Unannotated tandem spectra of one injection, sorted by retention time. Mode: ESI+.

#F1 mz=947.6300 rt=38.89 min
305.3562 Th / 3
306.2960 Th / 2
361.3338 Th / 22
362.3115 Th / 26
363.3203 Th / 8
417.3918 Th / 22
418.4062 Th / 28
419.3892 Th / 13
473.5092 Th / 58
474.4926 Th / 100
475.4817 Th / 55

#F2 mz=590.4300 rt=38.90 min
280.2730 Th / 95
449.5158 Th / 9
473.5694 Th / 6
474.5576 Th / 9
477.5305 Th / 6
505.6502 Th / 5
516.8248 Th / 6
527.5924 Th / 9
529.7571 Th / 6
530.7847 Th / 6
531.6786 Th / 11
532.7039 Th / 13
533.9742 Th / 7
534.6660 Th / 15
544.7780 Th / 7
545.5407 Th / 12
558.7232 Th / 8
571.8384 Th / 18
572.6807 Th / 100
573.6343 Th / 89
574.7400 Th / 19
575.7173 Th / 12

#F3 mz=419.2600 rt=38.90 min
109.1011 Th / 2
305.1340 Th / 2
306.1329 Th / 12
307.1354 Th / 15
361.1886 Th / 3
362.1948 Th / 32
363.1979 Th / 100
419.2626 Th / 12

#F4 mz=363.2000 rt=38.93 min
249.0664 Th / 6
250.0703 Th / 11
251.0731 Th / 2
305.1296 Th / 18
306.1329 Th / 91
307.1356 Th / 28
363.1982 Th / 100

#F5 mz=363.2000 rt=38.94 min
250.2171 Th / 2
305.2796 Th / 25
306.2927 Th / 100
307.2874 Th / 32

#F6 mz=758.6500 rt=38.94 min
184.0728 Th / 79
284.3305 Th / 79
285.3339 Th / 100
286.3369 Th / 31
299.0607 Th / 3

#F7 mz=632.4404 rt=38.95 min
93.0221 Th / 8
100.9024 Th / 7
104.1065 Th / 17
142.1222 Th / 100
160.1328 Th / 63
184.0729 Th / 45
208.0004 Th / 10
230.1489 Th / 8
247.1802 Th / 8
286.1343 Th / 8
361.1779 Th / 8
389.8554 Th / 7
391.7244 Th / 7
425.3938 Th / 8
519.3988 Th / 13
520.4119 Th / 24
545.3555 Th / 37
557.3694 Th / 7
575.0770 Th / 9
592.5007 Th / 10

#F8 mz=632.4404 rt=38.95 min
142.1260 Th / 29
160.0936 Th / 57
473.4423 Th / 3
476.6507 Th / 7
477.5806 Th / 4
491.4862 Th / 3
518.4371 Th / 5
519.5953 Th / 33
520.5779 Th / 13
527.6492 Th / 5
545.0311 Th / 2
545.8089 Th / 4
546.7712 Th / 2
572.6025 Th / 5
574.6446 Th / 3
576.5495 Th / 4
614.5698 Th / 100
615.6662 Th / 3

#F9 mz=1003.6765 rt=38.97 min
472.9353 Th / 31
498.6916 Th / 44
663.6935 Th / 29
669.7508 Th / 35
721.6735 Th / 44
725.7434 Th / 27
770.3396 Th / 33
836.5535 Th / 29
864.3120 Th / 38
884.1010 Th / 35
892.1096 Th / 76
901.9049 Th / 31
919.0175 Th / 44
926.4847 Th / 45
941.8097 Th / 32
944.0709 Th / 53
949.6946 Th / 36
958.1003 Th / 28
960.9004 Th / 32
967.9781 Th / 31
985.8232 Th / 100
987.2120 Th / 28

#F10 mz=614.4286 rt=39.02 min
142.1632 Th / 47
415.4566 Th / 2
417.3808 Th / 2
473.4874 Th / 100
502.6054 Th / 6
558.7695 Th / 2
595.6977 Th / 3
596.7388 Th / 9
597.7512 Th / 3

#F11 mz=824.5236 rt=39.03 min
184.1664 Th / 58
255.3070 Th / 23
391.3410 Th / 13
541.4318 Th / 14
574.9224 Th / 11
588.0485 Th / 11
639.7955 Th / 44
669.8281 Th / 13
683.7883 Th / 35
711.8947 Th / 61
712.7821 Th / 42
724.7069 Th / 13
737.8137 Th / 26
751.0908 Th / 13
752.3966 Th / 11
764.9359 Th / 53
765.8037 Th / 72
778.0077 Th / 10
781.8000 Th / 26
806.8464 Th / 100
807.7814 Th / 42
815.6805 Th / 14

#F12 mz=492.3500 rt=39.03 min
123.1528 Th / 31
183.2122 Th / 18
193.1893 Th / 22
239.1801 Th / 29
304.3624 Th / 19
334.3874 Th / 47
337.4102 Th / 18
378.6822 Th / 22
379.3354 Th / 31
392.3105 Th / 27
404.4980 Th / 51
406.6670 Th / 18
408.4584 Th / 22
416.6594 Th / 32
417.6576 Th / 24
434.6644 Th / 100
436.4985 Th / 96
446.5378 Th / 51
447.5258 Th / 35
457.5204 Th / 79
477.6751 Th / 45
483.6790 Th / 27

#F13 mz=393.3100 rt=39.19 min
83.0904 Th / 3
123.1377 Th / 8
137.1493 Th / 7
139.1547 Th / 5
149.1795 Th / 3
179.2075 Th / 4
199.2321 Th / 3
225.2047 Th / 9
281.3255 Th / 21
282.1725 Th / 3
307.3840 Th / 6
310.0714 Th / 75
335.4137 Th / 16
362.4193 Th / 4
364.0267 Th / 11
366.2952 Th / 15
374.7021 Th / 7
376.4494 Th / 100

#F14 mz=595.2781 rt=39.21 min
322.1022 Th / 22
531.7731 Th / 3
537.6454 Th / 3
539.5542 Th / 8
559.6540 Th / 2
575.9557 Th / 3
576.7640 Th / 15
578.2244 Th / 100
579.0056 Th / 3

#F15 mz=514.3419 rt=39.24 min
402.4112 Th / 18
458.4554 Th / 100
459.3034 Th / 4
496.6691 Th / 8
497.5883 Th / 3

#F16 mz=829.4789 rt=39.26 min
265.1439 Th / 2
283.1091 Th / 100
283.8152 Th / 16
547.6888 Th / 44
569.6603 Th / 58
570.2660 Th / 4
575.5374 Th / 3
587.7649 Th / 7
644.7955 Th / 8
716.8240 Th / 3
717.9133 Th / 5
742.6158 Th / 3
744.8989 Th / 2
770.8472 Th / 2
771.8202 Th / 2
811.8894 Th / 5

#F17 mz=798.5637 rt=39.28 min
184.1163 Th / 100
390.4225 Th / 3
391.4499 Th / 2
473.4778 Th / 2
615.7128 Th / 2
738.7701 Th / 3
739.6685 Th / 12
740.7654 Th / 2
755.8016 Th / 2
762.7611 Th / 2
764.8484 Th / 4
780.7449 Th / 44
781.7926 Th / 3

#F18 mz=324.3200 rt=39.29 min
95.0774 Th / 34
97.1147 Th / 100
137.1524 Th / 25
155.8127 Th / 16
195.1772 Th / 11
197.1815 Th / 12
222.2716 Th / 13
239.1386 Th / 14
279.3221 Th / 32
281.7680 Th / 11
307.3668 Th / 48

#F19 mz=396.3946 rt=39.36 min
95.1038 Th / 79
109.1204 Th / 74
128.1597 Th / 52
192.1568 Th / 100
197.2236 Th / 52
211.2599 Th / 55
281.3317 Th / 59
352.7556 Th / 92
365.6991 Th / 64
377.6940 Th / 87
387.7027 Th / 50

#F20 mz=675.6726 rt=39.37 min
95.0857 Th / 4
97.1010 Th / 5
102.1270 Th / 4
111.1527 Th / 3
138.1275 Th / 11
139.1306 Th / 5
184.0728 Th / 100
185.0766 Th / 14
205.0688 Th / 3
222.1056 Th / 3
284.7471 Th / 3
303.3044 Th / 4
321.3126 Th / 6
338.3406 Th / 17
389.3671 Th / 4
414.3603 Th / 3
419.7097 Th / 4
563.2853 Th / 5
584.6848 Th / 3
617.0513 Th / 3
618.4031 Th / 4
645.9040 Th / 3

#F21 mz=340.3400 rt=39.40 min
97.1319 Th / 100
123.1667 Th / 59
137.1319 Th / 71
142.0728 Th / 95
153.1801 Th / 53

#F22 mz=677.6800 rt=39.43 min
140.1436 Th / 8
154.0289 Th / 5
170.8577 Th / 6
184.0730 Th / 25
201.0901 Th / 100
203.1432 Th / 7
257.8825 Th / 5
277.2519 Th / 5
422.5154 Th / 5
443.1979 Th / 6
448.3827 Th / 6
553.3842 Th / 51
565.3114 Th / 9
570.0069 Th / 6
621.3743 Th / 7

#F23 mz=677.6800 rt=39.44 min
283.2609 Th / 3
529.8184 Th / 2
547.6716 Th / 3
553.7150 Th / 28
554.6929 Th / 5
565.6229 Th / 7
575.7740 Th / 3
601.7213 Th / 3
603.5887 Th / 15
617.8049 Th / 8
619.1027 Th / 2
619.8141 Th / 7
621.6379 Th / 22
632.5643 Th / 3
645.8329 Th / 2
658.9355 Th / 4
659.6302 Th / 100
660.7849 Th / 7
666.6383 Th / 2

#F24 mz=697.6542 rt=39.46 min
323.3889 Th / 16
356.4325 Th / 10
360.3990 Th / 13
449.7384 Th / 11
565.7767 Th / 14
577.7349 Th / 20
580.7767 Th / 11
595.7184 Th / 13
599.7375 Th / 92
600.6708 Th / 17
609.5945 Th / 13
621.7404 Th / 16
623.6159 Th / 14
634.6017 Th / 13
637.7117 Th / 65
638.6956 Th / 51
639.6324 Th / 41
641.6422 Th / 16
651.7452 Th / 10
661.7750 Th / 16
679.6280 Th / 100
680.6370 Th / 57

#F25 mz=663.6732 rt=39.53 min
140.1426 Th / 2
184.0728 Th / 8
338.3418 Th / 2
439.2022 Th / 13
495.2643 Th / 100
551.3289 Th / 82
551.4535 Th / 3
607.3925 Th / 27
645.5743 Th / 3

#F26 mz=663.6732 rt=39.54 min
551.4488 Th / 15
603.7888 Th / 4
605.4656 Th / 3
607.5623 Th / 100
608.5042 Th / 4
645.7239 Th / 9
646.6989 Th / 3

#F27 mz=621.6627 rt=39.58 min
487.6933 Th / 5
497.5381 Th / 6
499.5560 Th / 5
503.7172 Th / 5
505.6631 Th / 10
519.6682 Th / 4
523.6961 Th / 8
533.7050 Th / 11
536.6763 Th / 5
545.6208 Th / 8
547.6078 Th / 16
561.6216 Th / 34
563.7850 Th / 19
565.4021 Th / 45
575.7654 Th / 4
576.7475 Th / 7
585.7379 Th / 13
589.7088 Th / 7
603.6742 Th / 89
604.6636 Th / 22
613.3257 Th / 6
621.6684 Th / 100

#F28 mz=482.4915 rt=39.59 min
123.1467 Th / 4
169.1801 Th / 29
183.2329 Th / 4
360.4423 Th / 7
365.3843 Th / 3
368.4486 Th / 10
370.4495 Th / 3
380.4347 Th / 5
421.4712 Th / 5
425.4779 Th / 9
426.3596 Th / 18
427.2573 Th / 6
436.7278 Th / 13
438.4181 Th / 8
445.4949 Th / 13
446.5285 Th / 21
447.5486 Th / 12
448.6596 Th / 5
450.5401 Th / 4
454.0357 Th / 5
454.6623 Th / 4
465.5580 Th / 100

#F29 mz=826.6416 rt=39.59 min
96.0925 Th / 2
133.0919 Th / 3
143.8260 Th / 2
170.8757 Th / 3
184.0730 Th / 31
192.1704 Th / 2
207.9968 Th / 5
215.9615 Th / 2
284.3307 Th / 100
300.1674 Th / 2
306.9781 Th / 2
439.3398 Th / 2
490.3453 Th / 6
554.5493 Th / 3
602.4724 Th / 4
633.6459 Th / 2
641.5095 Th / 16
643.5347 Th / 3
653.0915 Th / 2
712.0515 Th / 2
714.6008 Th / 3
757.0018 Th / 3

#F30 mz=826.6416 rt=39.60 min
285.3187 Th / 4
377.4259 Th / 6
433.4130 Th / 16
489.5433 Th / 100
512.7715 Th / 3
545.7585 Th / 5
602.5783 Th / 7
641.7056 Th / 47
643.8376 Th / 4
685.9203 Th / 4
703.8898 Th / 5
713.8605 Th / 4
714.8544 Th / 28
728.8533 Th / 4
739.7495 Th / 7
766.7797 Th / 8
767.7914 Th / 26
768.6931 Th / 4
780.8894 Th / 4
783.7908 Th / 4
790.8685 Th / 3
808.7977 Th / 31

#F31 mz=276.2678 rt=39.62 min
103.0386 Th / 3
123.1616 Th / 4
124.0535 Th / 7
149.0840 Th / 8
185.2401 Th / 10
186.1485 Th / 2
188.2199 Th / 3
193.2216 Th / 8
200.1194 Th / 3
204.2349 Th / 10
216.2665 Th / 13
218.1751 Th / 18
230.2631 Th / 6
241.2422 Th / 32
259.3114 Th / 100

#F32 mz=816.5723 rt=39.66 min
184.1466 Th / 6
631.8780 Th / 14
662.6932 Th / 4
675.8016 Th / 4
702.7874 Th / 8
704.7898 Th / 2
764.8007 Th / 3
780.8191 Th / 20
782.1080 Th / 3
782.8582 Th / 42
798.8381 Th / 100
799.8118 Th / 6

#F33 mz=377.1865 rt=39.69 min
265.1597 Th / 5
293.3053 Th / 3
321.1879 Th / 100
321.8765 Th / 8
358.4375 Th / 3

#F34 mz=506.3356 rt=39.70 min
137.1051 Th / 2
169.1174 Th / 3
251.2168 Th / 3
293.3361 Th / 3
373.4519 Th / 12
394.4789 Th / 6
406.7535 Th / 2
446.4137 Th / 11
449.9125 Th / 6
460.7216 Th / 7
470.6558 Th / 10
471.5529 Th / 3
474.6693 Th / 7
478.7308 Th / 3
487.7023 Th / 19
488.6837 Th / 100
489.5529 Th / 19
497.4640 Th / 2

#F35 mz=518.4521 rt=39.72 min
251.2889 Th / 5
277.3011 Th / 2
291.2173 Th / 6
363.4344 Th / 11
389.4626 Th / 3
406.4663 Th / 100
473.4203 Th / 10
501.5426 Th / 15

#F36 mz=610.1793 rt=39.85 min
140.1429 Th / 4
149.0446 Th / 47
167.0551 Th / 18
195.1372 Th / 2
221.0838 Th / 55
225.0429 Th / 6
239.0943 Th / 32
266.9987 Th / 4
268.9776 Th / 5
281.0507 Th / 25
285.0091 Th / 99
296.3285 Th / 3
297.3324 Th / 3
299.0610 Th / 51
339.0374 Th / 2
344.9756 Th / 19
355.0691 Th / 100
359.0273 Th / 3
400.9838 Th / 22
415.0355 Th / 10
418.9944 Th / 20

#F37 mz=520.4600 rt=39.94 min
251.1975 Th / 5
252.2008 Th / 4
253.2027 Th / 1
277.2133 Th / 2
278.2166 Th / 3
317.2441 Th / 1
318.2483 Th / 2
363.3227 Th / 2
364.3254 Th / 4
365.3280 Th / 2
374.3118 Th / 1
390.3412 Th / 1
391.3444 Th / 1
406.3283 Th / 8
407.3312 Th / 28
408.3336 Th / 17
520.4586 Th / 100

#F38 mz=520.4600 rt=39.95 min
251.3080 Th / 3
252.2863 Th / 4
365.4330 Th / 3
390.4789 Th / 3
406.4912 Th / 29
407.4698 Th / 100
408.4536 Th / 33
409.1595 Th / 2
502.5772 Th / 4

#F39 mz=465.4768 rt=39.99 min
123.1663 Th / 2
181.1787 Th / 3
297.2930 Th / 2
323.3949 Th / 4
325.3994 Th / 2
405.4851 Th / 9
409.4311 Th / 100
410.2488 Th / 4
420.4707 Th / 25
435.4912 Th / 3
437.4001 Th / 2
448.3997 Th / 14

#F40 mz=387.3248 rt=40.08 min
173.1804 Th / 7
201.1912 Th / 100
201.8251 Th / 11
219.2584 Th / 8

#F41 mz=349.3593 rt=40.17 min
135.0761 Th / 46
141.1633 Th / 23
149.1678 Th / 63
163.1927 Th / 100
177.1639 Th / 41
180.1626 Th / 30
211.1879 Th / 24
223.2839 Th / 47
233.1939 Th / 79
235.2924 Th / 43
237.2941 Th / 50
251.2705 Th / 54
275.3214 Th / 64
307.3431 Th / 25
321.3441 Th / 23
330.8098 Th / 75

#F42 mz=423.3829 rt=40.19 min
109.1343 Th / 22
123.1094 Th / 38
125.1179 Th / 21
137.1740 Th / 27
149.1133 Th / 22
151.1865 Th / 100
153.1808 Th / 14
163.1442 Th / 23
165.2054 Th / 21
167.1936 Th / 32
177.1848 Th / 23
195.2074 Th / 40
209.2437 Th / 42
219.2546 Th / 24
237.2924 Th / 54
261.3102 Th / 15
307.3736 Th / 52
321.3973 Th / 81
335.4174 Th / 46
363.3978 Th / 18
390.8597 Th / 25
406.4380 Th / 32

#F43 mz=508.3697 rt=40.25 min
123.1166 Th / 5
140.1430 Th / 11
175.9475 Th / 2
183.1488 Th / 15
242.2101 Th / 3
296.3286 Th / 2
302.3320 Th / 3
314.3407 Th / 100
490.4646 Th / 5

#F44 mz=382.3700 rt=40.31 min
111.1490 Th / 12
115.1333 Th / 6
125.1692 Th / 12
126.1702 Th / 14
267.7048 Th / 9
325.3884 Th / 11
355.2775 Th / 6
365.3885 Th / 100
366.2247 Th / 9

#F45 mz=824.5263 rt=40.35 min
184.0917 Th / 22
572.6468 Th / 8
639.8115 Th / 17
650.5857 Th / 8
683.8853 Th / 15
684.9873 Th / 8
712.0651 Th / 32
712.8967 Th / 29
726.8300 Th / 13
737.5682 Th / 28
739.5815 Th / 16
750.7990 Th / 11
763.8483 Th / 9
764.7495 Th / 22
765.7417 Th / 98
766.6700 Th / 15
768.7057 Th / 16
781.7869 Th / 13
788.8661 Th / 18
790.2659 Th / 10
806.7781 Th / 100
807.7126 Th / 25

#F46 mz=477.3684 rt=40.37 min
149.1700 Th / 9
151.1488 Th / 19
165.1582 Th / 8
204.1106 Th / 9
205.1902 Th / 6
225.2000 Th / 7
233.2643 Th / 11
251.2224 Th / 8
339.0020 Th / 6
392.4807 Th / 8
403.4030 Th / 15
418.6944 Th / 7
421.4607 Th / 100
433.6720 Th / 20
434.8958 Th / 7
445.7102 Th / 22
447.6778 Th / 9
458.7510 Th / 54
460.5308 Th / 70
468.8477 Th / 7

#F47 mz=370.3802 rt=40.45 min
95.0855 Th / 4
97.1011 Th / 4
102.0912 Th / 2
109.1010 Th / 5
118.0495 Th / 3
118.0860 Th / 6
142.1225 Th / 4
282.3149 Th / 36
300.3254 Th / 100
310.3452 Th / 6
324.3605 Th / 6
325.3365 Th / 4
326.3402 Th / 4
340.3569 Th / 14
352.3581 Th / 19

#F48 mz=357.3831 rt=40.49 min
115.1553 Th / 38
135.1509 Th / 36
161.1182 Th / 27
163.1327 Th / 29
175.2270 Th / 27
189.2324 Th / 100
244.2808 Th / 24
245.2580 Th / 92
245.9788 Th / 26
255.2994 Th / 49
257.2930 Th / 54
259.1588 Th / 21
274.2401 Th / 31
324.7018 Th / 38
328.6921 Th / 26

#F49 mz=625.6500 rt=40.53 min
91.9694 Th / 4
95.9375 Th / 4
124.0412 Th / 4
125.0441 Th / 5
132.0246 Th / 4
236.0763 Th / 4
246.2203 Th / 5
312.3254 Th / 100
313.3283 Th / 28
314.3414 Th / 40
330.1425 Th / 4
330.1804 Th / 4
341.3048 Th / 5
356.9424 Th / 5
368.6912 Th / 4
376.8268 Th / 5
405.3228 Th / 4
565.4722 Th / 5
594.4607 Th / 5

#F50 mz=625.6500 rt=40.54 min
314.3903 Th / 100
315.2330 Th / 3
567.6555 Th / 3
569.4362 Th / 8
607.6474 Th / 11
608.6411 Th / 3

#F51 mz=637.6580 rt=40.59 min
199.2085 Th / 3
313.2649 Th / 11
327.1083 Th / 100
328.1998 Th / 4
429.4209 Th / 3
430.4418 Th / 3
431.4094 Th / 12
435.6891 Th / 3
519.7558 Th / 4
521.0010 Th / 3
549.6317 Th / 5
577.7412 Th / 6
579.7682 Th / 9
580.8187 Th / 6
581.6312 Th / 29
592.7468 Th / 4
601.8170 Th / 6
602.6801 Th / 3
605.9142 Th / 3
619.7233 Th / 36
620.6893 Th / 11
629.0662 Th / 3

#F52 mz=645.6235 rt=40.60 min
109.1006 Th / 5
121.1002 Th / 4
123.1175 Th / 8
149.1318 Th / 5
165.1239 Th / 4
305.2465 Th / 6
312.3218 Th / 5
378.2562 Th / 4
379.2659 Th / 4
430.3237 Th / 7
447.3673 Th / 12
476.4055 Th / 10
486.3862 Th / 11
490.3831 Th / 20
491.3862 Th / 24
532.3810 Th / 23
533.3854 Th / 100
542.4465 Th / 20
582.5097 Th / 5
598.5114 Th / 86
630.4872 Th / 22

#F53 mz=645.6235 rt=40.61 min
490.5165 Th / 9
491.5926 Th / 8
532.5162 Th / 22
533.6001 Th / 100
534.5307 Th / 4
541.4099 Th / 4
542.6738 Th / 21
543.6241 Th / 3
547.6364 Th / 3
559.6381 Th / 3
569.6318 Th / 5
573.7676 Th / 3
582.7007 Th / 9
585.7976 Th / 3
587.6514 Th / 3
589.4286 Th / 7
598.0399 Th / 4
598.7280 Th / 51
599.8037 Th / 6
627.8015 Th / 21
628.7570 Th / 9
630.7084 Th / 11

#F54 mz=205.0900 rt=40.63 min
62.0216 Th / 2
83.0407 Th / 7
89.0419 Th / 2
97.0383 Th / 3
136.0497 Th / 11
149.1063 Th / 100
161.0818 Th / 3
164.0542 Th / 3
187.1960 Th / 38
188.2159 Th / 25

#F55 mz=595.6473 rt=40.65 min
284.3268 Th / 8
311.1010 Th / 4
483.3816 Th / 12
491.7479 Th / 4
497.5241 Th / 6
502.2039 Th / 7
511.7090 Th / 6
521.6323 Th / 14
532.7075 Th / 6
535.6150 Th / 17
536.5148 Th / 7
537.6605 Th / 21
539.3836 Th / 73
540.2368 Th / 16
549.7331 Th / 7
550.7612 Th / 7
559.6680 Th / 11
563.6579 Th / 9
577.6491 Th / 100
578.7592 Th / 29
581.3955 Th / 5
587.1923 Th / 5

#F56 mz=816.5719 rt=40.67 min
184.2302 Th / 5
631.8167 Th / 10
662.7532 Th / 8
780.7799 Th / 18
782.8380 Th / 34
798.8070 Th / 100
799.7911 Th / 3

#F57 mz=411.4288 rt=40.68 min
127.0297 Th / 12
165.1788 Th / 15
169.0913 Th / 10
201.2540 Th / 20
217.2475 Th / 25
293.3128 Th / 11
323.3923 Th / 28
327.3789 Th / 72
350.7587 Th / 14
355.3927 Th / 100
356.0202 Th / 54
379.4601 Th / 10
402.2200 Th / 11

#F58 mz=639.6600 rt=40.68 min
130.0910 Th / 4
146.9812 Th / 25
168.9387 Th / 5
195.0990 Th / 7
228.9028 Th / 4
313.3238 Th / 5
314.3402 Th / 30
326.3406 Th / 100
362.1332 Th / 5
394.4753 Th / 5
485.3128 Th / 9
493.4216 Th / 8
507.4322 Th / 15
515.4044 Th / 17
541.3791 Th / 15
565.3777 Th / 14
565.4812 Th / 13
579.4982 Th / 15
583.3962 Th / 9
591.5359 Th / 5
597.4386 Th / 9
621.4433 Th / 8

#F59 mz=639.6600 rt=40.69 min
283.2275 Th / 4
329.3542 Th / 15
411.4642 Th / 6
502.8667 Th / 7
507.6768 Th / 8
515.6542 Th / 38
527.5980 Th / 10
551.7278 Th / 6
558.7025 Th / 6
565.7079 Th / 26
576.7502 Th / 9
579.7214 Th / 43
581.7231 Th / 18
583.4431 Th / 56
584.3373 Th / 11
595.6848 Th / 9
596.7907 Th / 5
597.6542 Th / 14
607.8306 Th / 5
621.6789 Th / 100
622.7682 Th / 19
630.8745 Th / 8

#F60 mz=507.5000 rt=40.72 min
137.1778 Th / 14
167.1797 Th / 19
183.2319 Th / 18
223.2372 Th / 29
255.2946 Th / 62
256.2206 Th / 14
279.3352 Th / 21
307.3696 Th / 16
363.2735 Th / 24
385.4391 Th / 16
414.9359 Th / 14
431.7607 Th / 27
447.5271 Th / 97
448.4113 Th / 15
449.5230 Th / 69
450.7128 Th / 28
451.4912 Th / 85
461.6812 Th / 51
462.6705 Th / 26
465.7242 Th / 14
490.4930 Th / 81
499.0228 Th / 100

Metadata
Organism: Homo sapiens
MS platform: LTQ Orbitrap Velos
Material: primary human airway epithelial cells
Treatment: mock infection
Time: 0 h
Method: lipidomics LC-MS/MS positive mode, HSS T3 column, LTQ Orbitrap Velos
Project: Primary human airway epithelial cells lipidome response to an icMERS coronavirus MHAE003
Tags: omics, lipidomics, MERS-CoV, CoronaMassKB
